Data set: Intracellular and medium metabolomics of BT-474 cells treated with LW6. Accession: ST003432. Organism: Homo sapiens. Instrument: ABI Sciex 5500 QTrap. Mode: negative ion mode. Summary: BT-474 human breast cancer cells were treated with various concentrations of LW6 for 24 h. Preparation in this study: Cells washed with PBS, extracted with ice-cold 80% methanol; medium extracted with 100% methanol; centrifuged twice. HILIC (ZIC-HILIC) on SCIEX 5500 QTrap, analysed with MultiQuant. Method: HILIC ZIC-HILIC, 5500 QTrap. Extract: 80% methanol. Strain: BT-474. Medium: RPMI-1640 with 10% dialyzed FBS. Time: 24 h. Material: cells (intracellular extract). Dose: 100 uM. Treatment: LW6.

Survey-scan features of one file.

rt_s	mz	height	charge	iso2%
369	78.960	7.8e4	-	-
369	408.011	8.8e3	-	-
373	87.009	5.5e4	-	-
373	408.011	3.7e4	-	-
376	88.040	4.2e6	-	-
376	78.960	1.6e5	-	-
378	408.011	8.4e4	-	-
380	78.960	1.7e5	-	-
381	88.040	4.4e6	-	-
381	408.011	5.7e4	-	-
383	102.056	1.3e7	-	-
383	128.035	7.1e6	-	-
384	78.960	1.0e5	-	-
386	78.960	7.7e4	-	-
388	79.957	9.1e6	-	-
395	78.960	8.6e3	-	-
396	115.004	2.0e6	-	-
396	78.960	8.2e3	-	-
398	88.040	6.3e6	-	-
398	408.011	4.3e3	-	-
400	78.960	7.9e3	-	-
401	88.040	5.1e6	-	-
401	71.014	1.4e5	-	-
403	120.012	1.8e4	-	-
405	408.011	2.6e3	-	-
406	78.960	4.9e3	-	-
408	115.004	3.3e5	-	-
413	73.033	2.7e5	-	-
413	99.009	3.0e4	-	-
427	78.960	6.9e3	-	-
427	272.900	1.8e3	-	-
429	408.011	2.0e3	-	-
432	78.960	5.7e3	-	-
436	115.004	3.9e5	-	-
438	79.957	1.9e4	-	-
445	78.960	4.1e3	-	-
447	115.004	7.0e6	-	-
447	71.014	3.0e6	-	-
448	71.014	6.8e5	-	-
453	408.011	5.5e3	-	-
468	408.011	9.6e2	-	-
474	408.011	5.7e3	-	-
475	426.020	3.3e3	-	-
477	87.009	7.4e3	-	-
477	408.011	1.0e3	-	-
478	78.960	3.3e3	-	-
518	408.011	2.6e2	-	-
522	111.009	7.0e6	-	-
522	173.009	7.8e5	-	-
526	78.960	2.9e3	-	-
535	408.011	5.2e2	-	-
772	131.083	1.6e6	-	-
772	156.078	9.8e4	-	-
933	173.009	5.7e4	-	-
